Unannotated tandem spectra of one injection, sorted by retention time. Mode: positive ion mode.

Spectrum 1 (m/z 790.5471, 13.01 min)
| peak_mz | intensity |
| ----- | ----- |
| 105.071 | 24 |
| 125.002 | 42 |
| 146.981 | 74 |
| 184.073 | 999 |
| 185.076 | 168 |
| 186.077 | 31 |
| 595.468 | 24 |
| 607.468 | 128 |
| 608.476 | 49 |
| 619.466 | 25 |
| 619.473 | 26 |
| 621.481 | 24 |
| 646.502 | 25 |
| 647.501 | 28 |
| 648.511 | 28 |
| 649.525 | 67 |
| 731.462 | 83 |
| 732.447 | 46 |
| 732.476 | 29 |
| 743.459 | 28 |
| 744.456 | 24 |
| 778.547 | 37 |

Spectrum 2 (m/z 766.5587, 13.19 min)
| peak_mz | intensity |
| ----- | ----- |
| 124.999 | 24 |
| 145.099 | 14 |
| 146.981 | 10 |
| 164.006 | 13 |
| 184.073 | 999 |
| 185.077 | 75 |
| 186.077 | 17 |
| 339.286 | 11 |
| 354.284 | 13 |
| 385.271 | 12 |
| 480.342 | 11 |
| 583.471 | 17 |
| 623.501 | 124 |
| 624.505 | 68 |
| 625.515 | 125 |
| 626.522 | 50 |
| 627.531 | 15 |
| 727.470 | 11 |
| 764.553 | 13 |
| 766.566 | 68 |

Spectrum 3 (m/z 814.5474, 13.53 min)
| peak_mz | intensity |
| ----- | ----- |
| 104.109 | 25 |
| 125.001 | 30 |
| 146.982 | 42 |
| 164.011 | 28 |
| 184.073 | 999 |
| 185.076 | 140 |
| 186.077 | 70 |
| 478.324 | 24 |
| 479.339 | 22 |
| 502.330 | 28 |
| 504.349 | 21 |
| 635.503 | 22 |
| 673.517 | 52 |
| 674.515 | 44 |
| 755.504 | 36 |
| 757.507 | 25 |
| 759.490 | 29 |
| 771.497 | 29 |
| 810.603 | 46 |
| 811.602 | 58 |
| 812.604 | 26 |
| 814.543 | 105 |

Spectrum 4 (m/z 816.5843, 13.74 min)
| peak_mz | intensity |
| ----- | ----- |
| 124.999 | 67 |
| 146.981 | 196 |
| 184.073 | 999 |
| 185.075 | 199 |
| 186.078 | 77 |
| 327.279 | 41 |
| 506.353 | 46 |
| 611.529 | 107 |
| 633.519 | 124 |
| 634.527 | 78 |
| 635.508 | 88 |
| 638.609 | 59 |
| 755.498 | 47 |
| 757.508 | 416 |
| 758.514 | 211 |
| 759.516 | 109 |
| 773.520 | 37 |
| 812.618 | 51 |
| 813.611 | 103 |
| 814.532 | 76 |
| 814.589 | 56 |
| 816.586 | 427 |

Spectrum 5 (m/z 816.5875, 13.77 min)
| peak_mz | intensity |
| ----- | ----- |
| 104.107 | 50 |
| 125.000 | 45 |
| 146.828 | 39 |
| 146.983 | 155 |
| 184.073 | 999 |
| 185.076 | 259 |
| 186.080 | 178 |
| 337.269 | 127 |
| 385.274 | 45 |
| 601.528 | 40 |
| 611.534 | 83 |
| 612.531 | 54 |
| 623.491 | 45 |
| 633.520 | 115 |
| 634.521 | 71 |
| 636.496 | 38 |
| 651.536 | 39 |
| 757.509 | 203 |
| 758.502 | 137 |
| 759.505 | 67 |
| 813.607 | 48 |
| 816.585 | 215 |

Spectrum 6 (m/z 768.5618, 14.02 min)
| peak_mz | intensity |
| ----- | ----- |
| 109.098 | 82 |
| 146.982 | 105 |
| 175.144 | 84 |
| 184.073 | 999 |
| 185.072 | 87 |
| 203.176 | 83 |
| 229.202 | 62 |
| 332.297 | 53 |
| 341.302 | 333 |
| 342.304 | 68 |
| 369.352 | 46 |
| 406.333 | 50 |
| 431.240 | 48 |
| 506.383 | 49 |
| 627.534 | 297 |
| 628.535 | 166 |
| 629.550 | 335 |
| 630.556 | 127 |
| 707.484 | 88 |
| 765.233 | 48 |
| 765.482 | 66 |
| 766.576 | 71 |

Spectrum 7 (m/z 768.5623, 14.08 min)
| peak_mz | intensity |
| ----- | ----- |
| 124.997 | 84 |
| 146.981 | 110 |
| 163.108 | 59 |
| 184.074 | 999 |
| 185.077 | 98 |
| 201.162 | 56 |
| 203.176 | 171 |
| 215.171 | 57 |
| 287.198 | 56 |
| 332.177 | 57 |
| 337.271 | 96 |
| 341.301 | 137 |
| 361.262 | 87 |
| 461.296 | 69 |
| 481.352 | 57 |
| 625.531 | 77 |
| 627.535 | 136 |
| 628.537 | 72 |
| 629.551 | 218 |
| 630.551 | 106 |
| 707.503 | 67 |
| 768.560 | 68 |

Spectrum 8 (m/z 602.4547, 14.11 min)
| peak_mz | intensity |
| ----- | ----- |
| 135.113 | 162 |
| 151.069 | 149 |
| 176.973 | 139 |
| 204.107 | 144 |
| 244.026 | 165 |
| 249.145 | 136 |
| 282.107 | 144 |
| 321.131 | 256 |
| 335.216 | 144 |
| 336.162 | 133 |
| 362.181 | 144 |
| 376.207 | 141 |
| 446.264 | 149 |
| 506.363 | 165 |
| 545.386 | 144 |
| 562.867 | 178 |
| 573.422 | 149 |
| 587.437 | 196 |
| 589.450 | 146 |
| 599.497 | 146 |
| 600.860 | 167 |
| 602.453 | 999 |

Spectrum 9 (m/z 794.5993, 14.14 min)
| peak_mz | intensity |
| ----- | ----- |
| 125.012 | 108 |
| 146.981 | 253 |
| 149.092 | 100 |
| 182.026 | 105 |
| 184.072 | 999 |
| 185.079 | 335 |
| 186.071 | 114 |
| 221.162 | 95 |
| 233.178 | 106 |
| 597.486 | 116 |
| 616.745 | 93 |
| 625.499 | 113 |
| 651.537 | 219 |
| 653.554 | 137 |
| 655.562 | 188 |
| 656.579 | 116 |
| 732.496 | 134 |
| 735.498 | 108 |
| 736.503 | 130 |
| 782.549 | 101 |
| 783.550 | 103 |
| 794.602 | 180 |

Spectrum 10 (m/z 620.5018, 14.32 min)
| peak_mz | intensity |
| ----- | ----- |
| 127.989 | 197 |
| 264.269 | 192 |
| 289.945 | 248 |
| 290.011 | 189 |
| 291.994 | 217 |
| 333.946 | 248 |
| 352.941 | 245 |
| 393.968 | 419 |
| 395.968 | 215 |
| 413.973 | 258 |
| 415.979 | 309 |
| 434.963 | 199 |
| 455.992 | 657 |
| 475.992 | 580 |
| 477.991 | 562 |
| 540.008 | 999 |
| 541.009 | 248 |
| 558.016 | 797 |
| 604.464 | 238 |
| 605.480 | 281 |
| 618.415 | 240 |
| 620.495 | 266 |

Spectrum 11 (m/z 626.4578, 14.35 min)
| peak_mz | intensity |
| ----- | ----- |
| 156.960 | 87 |
| 167.994 | 67 |
| 175.073 | 81 |
| 204.096 | 127 |
| 216.139 | 159 |
| 220.092 | 70 |
| 232.132 | 999 |
| 233.138 | 134 |
| 239.244 | 92 |
| 249.105 | 83 |
| 259.178 | 81 |
| 340.300 | 73 |
| 351.172 | 120 |
| 419.236 | 70 |
| 443.212 | 71 |
| 456.968 | 68 |
| 494.010 | 94 |
| 610.420 | 107 |
| 610.432 | 100 |
| 610.451 | 140 |
| 623.028 | 313 |
| 624.034 | 125 |

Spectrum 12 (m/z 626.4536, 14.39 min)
| peak_mz | intensity |
| ----- | ----- |
| 187.071 | 71 |
| 189.157 | 67 |
| 203.093 | 68 |
| 204.102 | 129 |
| 215.101 | 82 |
| 232.133 | 999 |
| 233.137 | 154 |
| 237.142 | 87 |
| 252.271 | 93 |
| 299.258 | 74 |
| 339.185 | 75 |
| 394.960 | 68 |
| 394.988 | 82 |
| 404.241 | 66 |
| 478.017 | 77 |
| 562.797 | 71 |
| 610.441 | 172 |
| 612.424 | 102 |
| 623.031 | 424 |
| 623.125 | 71 |
| 624.041 | 145 |
| 626.453 | 105 |

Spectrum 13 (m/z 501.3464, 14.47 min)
| peak_mz | intensity |
| ----- | ----- |
| 172.954 | 745 |
| 211.109 | 745 |
| 331.216 | 818 |
| 378.926 | 690 |
| 396.342 | 836 |
| 457.261 | 545 |
| 461.258 | 799 |
| 499.318 | 363 |
| 499.357 | 944 |
| 499.474 | 999 |

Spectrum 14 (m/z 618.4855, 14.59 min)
| peak_mz | intensity |
| ----- | ----- |
| 204.978 | 388 |
| 247.918 | 345 |
| 251.232 | 356 |
| 262.263 | 489 |
| 265.268 | 330 |
| 292.927 | 345 |
| 296.120 | 340 |
| 310.012 | 388 |
| 337.166 | 345 |
| 353.949 | 510 |
| 393.974 | 473 |
| 413.959 | 468 |
| 415.972 | 510 |
| 438.778 | 425 |
| 456.053 | 414 |
| 475.998 | 723 |
| 477.995 | 414 |
| 540.010 | 999 |
| 558.001 | 696 |
| 602.445 | 372 |
| 616.475 | 765 |
| 618.490 | 824 |

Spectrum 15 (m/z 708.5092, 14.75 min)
| peak_mz | intensity |
| ----- | ----- |
| 184.078 | 51 |
| 383.146 | 63 |
| 428.050 | 37 |
| 439.201 | 187 |
| 440.206 | 120 |
| 495.263 | 895 |
| 496.266 | 377 |
| 497.272 | 84 |
| 509.333 | 37 |
| 551.328 | 999 |
| 552.331 | 447 |
| 553.335 | 75 |
| 607.388 | 923 |
| 608.390 | 468 |
| 609.393 | 97 |
| 610.402 | 64 |
| 663.450 | 850 |
| 664.456 | 410 |
| 665.458 | 115 |
| 666.461 | 54 |
| 667.443 | 50 |
| 708.500 | 71 |

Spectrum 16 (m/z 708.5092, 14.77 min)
| peak_mz | intensity |
| ----- | ----- |
| 327.075 | 41 |
| 363.171 | 47 |
| 427.787 | 32 |
| 439.203 | 273 |
| 440.203 | 71 |
| 495.267 | 755 |
| 496.270 | 308 |
| 497.268 | 86 |
| 507.346 | 36 |
| 539.308 | 30 |
| 551.327 | 999 |
| 552.330 | 344 |
| 553.339 | 128 |
| 607.389 | 892 |
| 608.393 | 480 |
| 609.401 | 111 |
| 643.516 | 31 |
| 663.453 | 920 |
| 664.453 | 276 |
| 665.463 | 135 |
| 666.465 | 36 |
| 708.501 | 56 |

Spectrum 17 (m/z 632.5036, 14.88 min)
| peak_mz | intensity |
| ----- | ----- |
| 121.070 | 77 |
| 151.077 | 158 |
| 164.917 | 64 |
| 191.105 | 107 |
| 201.124 | 60 |
| 202.121 | 187 |
| 205.122 | 90 |
| 217.141 | 230 |
| 219.145 | 59 |
| 273.148 | 62 |
| 277.169 | 75 |
| 306.145 | 60 |
| 307.138 | 75 |
| 323.151 | 60 |
| 349.178 | 89 |
| 351.178 | 125 |
| 366.211 | 112 |
| 387.324 | 59 |
| 588.448 | 85 |
| 616.470 | 262 |
| 617.463 | 65 |
| 632.503 | 999 |

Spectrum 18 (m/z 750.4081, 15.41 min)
| peak_mz | intensity |
| ----- | ----- |
| 128.080 | 43 |
| 135.005 | 44 |
| 217.044 | 48 |
| 226.953 | 59 |
| 314.148 | 50 |
| 397.084 | 41 |
| 479.329 | 42 |
| 499.040 | 39 |
| 505.319 | 37 |
| 535.402 | 39 |
| 542.272 | 40 |
| 614.802 | 53 |
| 647.463 | 49 |
| 693.349 | 42 |
| 694.344 | 59 |
| 694.687 | 40 |
| 695.351 | 43 |
| 709.381 | 999 |
| 710.386 | 490 |
| 711.381 | 374 |
| 712.388 | 141 |
| 731.993 | 49 |

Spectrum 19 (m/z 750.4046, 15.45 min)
| peak_mz | intensity |
| ----- | ----- |
| 115.963 | 76 |
| 123.993 | 94 |
| 175.130 | 66 |
| 236.928 | 68 |
| 315.181 | 55 |
| 340.021 | 85 |
| 458.147 | 99 |
| 473.139 | 59 |
| 532.356 | 78 |
| 556.511 | 61 |
| 580.397 | 64 |
| 582.715 | 62 |
| 639.419 | 83 |
| 693.334 | 64 |
| 695.340 | 116 |
| 709.378 | 999 |
| 710.381 | 557 |
| 711.377 | 524 |
| 712.380 | 155 |
| 712.463 | 60 |
| 713.372 | 59 |
| 736.035 | 79 |

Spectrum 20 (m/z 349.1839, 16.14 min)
| peak_mz | intensity |
| ----- | ----- |
| 123.077 | 69 |
| 143.865 | 87 |
| 152.897 | 69 |
| 158.091 | 92 |
| 158.968 | 71 |
| 163.095 | 76 |
| 175.146 | 59 |
| 182.002 | 74 |
| 184.886 | 81 |
| 185.011 | 92 |
| 192.942 | 54 |
| 195.086 | 79 |
| 221.011 | 66 |
| 226.118 | 67 |
| 234.927 | 92 |
| 269.055 | 67 |
| 269.143 | 100 |
| 279.117 | 95 |
| 282.117 | 72 |
| 288.163 | 89 |
| 293.148 | 66 |
| 349.183 | 999 |

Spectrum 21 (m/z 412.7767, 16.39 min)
| peak_mz | intensity |
| ----- | ----- |
| 125.000 | 123 |
| 151.009 | 82 |
| 162.945 | 98 |
| 163.015 | 300 |
| 166.065 | 93 |
| 180.957 | 122 |
| 183.032 | 80 |
| 184.074 | 197 |
| 198.963 | 87 |
| 317.181 | 96 |
| 319.194 | 890 |
| 320.195 | 229 |
| 321.205 | 125 |
| 323.224 | 196 |
| 337.204 | 999 |
| 338.207 | 338 |
| 339.216 | 101 |
| 343.196 | 118 |
| 345.206 | 84 |
| 347.217 | 134 |
| 355.216 | 165 |
| 359.244 | 126 |

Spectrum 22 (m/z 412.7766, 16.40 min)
| peak_mz | intensity |
| ----- | ----- |
| 125.000 | 137 |
| 162.941 | 80 |
| 163.015 | 293 |
| 166.062 | 103 |
| 181.025 | 103 |
| 184.073 | 72 |
| 240.035 | 119 |
| 274.822 | 95 |
| 319.193 | 794 |
| 320.203 | 190 |
| 323.188 | 83 |
| 323.227 | 115 |
| 337.203 | 999 |
| 338.206 | 161 |
| 339.216 | 109 |
| 341.189 | 89 |
| 341.229 | 174 |
| 342.231 | 98 |
| 345.207 | 98 |
| 355.210 | 160 |
| 359.248 | 81 |
| 378.256 | 85 |

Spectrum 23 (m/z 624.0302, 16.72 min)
| peak_mz | intensity |
| ----- | ----- |
| 269.935 | 12 |
| 274.933 | 11 |
| 289.938 | 16 |
| 291.937 | 15 |
| 311.951 | 11 |
| 331.952 | 28 |
| 393.971 | 38 |
| 413.977 | 18 |
| 415.970 | 23 |
| 455.986 | 27 |
| 457.980 | 11 |
| 475.995 | 34 |
| 477.990 | 62 |
| 494.018 | 10 |
| 540.005 | 139 |
| 541.007 | 17 |
| 558.017 | 39 |
| 622.028 | 999 |
| 624.033 | 35 |

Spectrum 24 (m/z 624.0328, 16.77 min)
| peak_mz | intensity |
| ----- | ----- |
| 289.944 | 15 |
| 290.926 | 14 |
| 291.939 | 13 |
| 331.949 | 13 |
| 351.957 | 13 |
| 393.971 | 44 |
| 413.973 | 32 |
| 415.975 | 17 |
| 455.990 | 30 |
| 457.982 | 12 |
| 475.993 | 37 |
| 477.987 | 63 |
| 478.983 | 12 |
| 540.004 | 170 |
| 541.007 | 13 |
| 558.017 | 47 |
| 622.029 | 999 |
| 624.029 | 37 |

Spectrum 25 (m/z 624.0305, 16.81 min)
| peak_mz | intensity |
| ----- | ----- |
| 269.938 | 11 |
| 289.939 | 13 |
| 331.952 | 14 |
| 393.971 | 23 |
| 413.979 | 15 |
| 415.972 | 25 |
| 455.985 | 28 |
| 457.983 | 13 |
| 475.994 | 30 |
| 477.992 | 46 |
| 494.007 | 10 |
| 540.004 | 120 |
| 541.008 | 16 |
| 558.013 | 48 |
| 559.021 | 11 |
| 622.029 | 999 |
| 624.034 | 25 |

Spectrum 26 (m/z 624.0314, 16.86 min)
| peak_mz | intensity |
| ----- | ----- |
| 287.948 | 14 |
| 289.944 | 23 |
| 291.937 | 11 |
| 331.952 | 18 |
| 351.954 | 21 |
| 393.970 | 27 |
| 413.975 | 17 |
| 415.969 | 22 |
| 455.987 | 33 |
| 457.979 | 18 |
| 475.993 | 37 |
| 477.989 | 45 |
| 540.005 | 147 |
| 541.013 | 26 |
| 558.013 | 42 |
| 560.018 | 11 |
| 622.029 | 999 |
| 624.030 | 30 |

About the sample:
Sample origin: Mus musculus
MS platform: maXis
Preparation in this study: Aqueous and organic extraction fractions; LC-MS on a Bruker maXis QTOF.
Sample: extract: aqueous
Dataset: Mouse dataset
